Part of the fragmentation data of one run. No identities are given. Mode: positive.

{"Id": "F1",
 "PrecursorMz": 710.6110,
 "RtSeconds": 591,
 "ions": [[147.116, 2], [277.214, 2], [295.226, 7], [317.207, 5], [367.335, 22], [368.336, 11], [369.351, 100], [370.355, 11], [371.358, 6], [372.358, 3], [397.381, 5], [647.573, 10], [663.568, 12], [680.608, 3], [685.549, 69], [685.624, 7], [691.600, 4], [708.374, 3], [708.499, 2], [708.624, 65]]}

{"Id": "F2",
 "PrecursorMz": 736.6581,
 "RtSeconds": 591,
 "ions": [[367.333, 4], [369.352, 26], [370.360, 2], [647.573, 4], [663.569, 3], [685.548, 20], [691.601, 4], [708.626, 14], [710.642, 100], [721.471, 3], [721.513, 3], [721.549, 3], [721.621, 94], [736.664, 3]]}

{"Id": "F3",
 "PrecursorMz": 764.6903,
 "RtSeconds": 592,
 "ions": [[102.128, 8], [184.072, 35], [369.349, 26], [370.358, 3], [467.408, 10], [495.444, 6], [523.471, 5], [551.503, 3], [623.534, 3], [663.567, 3], [685.554, 8], [708.623, 8], [710.645, 43], [721.483, 3], [721.621, 43], [736.651, 7], [740.663, 34], [758.569, 100]]}

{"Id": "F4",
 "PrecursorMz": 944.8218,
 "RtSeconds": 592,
 "ions": [[166.097, 2], [277.214, 2], [369.351, 48], [545.455, 3], [547.472, 4], [591.497, 2], [597.488, 5], [599.494, 4], [601.513, 3], [603.533, 7], [604.531, 2], [605.544, 9], [607.555, 3], [615.491, 4], [616.489, 4], [617.510, 14], [618.515, 3], [619.524, 15], [710.643, 5], [721.620, 6], [740.662, 4], [758.569, 12], [764.683, 6], [825.695, 3], [842.719, 31], [883.777, 3], [901.773, 22], [909.787, 8], [918.757, 100], [927.791, 8], [944.822, 37]]}

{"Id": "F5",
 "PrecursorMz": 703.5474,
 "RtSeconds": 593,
 "ions": [[147.116, 3], [161.132, 3], [184.072, 2], [243.211, 3], [259.241, 3], [279.230, 3], [297.242, 5], [367.333, 2], [369.350, 100], [370.354, 6], [371.359, 3], [383.329, 2], [665.582, 12], [703.547, 19]]}

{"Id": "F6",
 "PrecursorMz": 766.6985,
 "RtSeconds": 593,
 "ions": [[102.128, 15], [184.072, 2], [243.209, 1], [259.243, 1], [297.242, 2], [321.243, 2], [367.335, 2], [369.350, 56], [370.354, 2], [385.345, 1], [465.393, 1], [467.406, 9], [493.425, 17], [495.439, 8], [521.456, 13], [523.471, 5], [549.484, 7], [551.502, 5], [577.518, 5], [665.583, 7], [689.578, 2], [703.546, 18], [706.612, 8], [766.692, 100]]}

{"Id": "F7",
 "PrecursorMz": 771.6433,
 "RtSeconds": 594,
 "ions": [[369.351, 29], [467.407, 14], [493.421, 28], [495.440, 12], [521.455, 18], [523.471, 8], [549.484, 9], [551.503, 9], [577.518, 8], [665.586, 4], [703.560, 9], [706.607, 5], [766.557, 2], [766.693, 100], [771.641, 28]]}

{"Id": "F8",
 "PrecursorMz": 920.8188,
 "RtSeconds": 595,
 "ions": [[166.098, 2], [261.221, 3], [367.336, 4], [369.351, 38], [370.353, 14], [371.359, 5], [547.469, 3], [571.473, 4], [573.485, 7], [575.500, 6], [577.519, 2], [595.470, 4], [597.489, 3], [599.503, 3], [601.516, 12], [603.531, 5], [604.536, 2], [605.543, 5], [607.562, 6], [619.519, 2], [620.533, 3], [621.535, 3], [623.502, 2], [647.565, 4], [792.706, 6], [833.706, 2], [834.688, 2], [851.708, 7], [852.697, 2], [867.771, 2], [868.738, 67], [885.789, 20], [903.787, 6], [912.634, 2], [912.761, 54], [920.820, 100]]}

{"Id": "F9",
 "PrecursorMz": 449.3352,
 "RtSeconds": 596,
 "ions": [[59.062, 19], [121.028, 3], [149.023, 100], [167.032, 13], [191.071, 4], [209.080, 4], [261.151, 2], [279.161, 10], [391.285, 25]]}

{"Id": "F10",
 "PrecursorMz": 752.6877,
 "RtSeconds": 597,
 "ions": [[88.113, 35], [319.224, 3], [369.350, 6], [682.612, 5], [687.565, 79], [723.637, 100], [752.688, 86]]}

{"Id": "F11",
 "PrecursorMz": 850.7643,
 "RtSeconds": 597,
 "ions": [[369.351, 6], [519.439, 13], [521.455, 36], [523.471, 17], [545.456, 33], [547.470, 21], [549.486, 4], [573.486, 26], [575.501, 18], [601.518, 7], [783.684, 2], [801.695, 7], [818.722, 100]]}

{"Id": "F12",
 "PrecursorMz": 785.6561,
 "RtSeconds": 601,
 "ions": [[119.027, 3], [125.002, 4], [147.116, 3], [184.072, 100], [185.074, 4], [189.115, 3], [369.347, 19], [370.351, 19], [417.296, 7], [672.547, 3]]}

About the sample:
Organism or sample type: Homo sapiens
Sample: material: plasma
Dataset: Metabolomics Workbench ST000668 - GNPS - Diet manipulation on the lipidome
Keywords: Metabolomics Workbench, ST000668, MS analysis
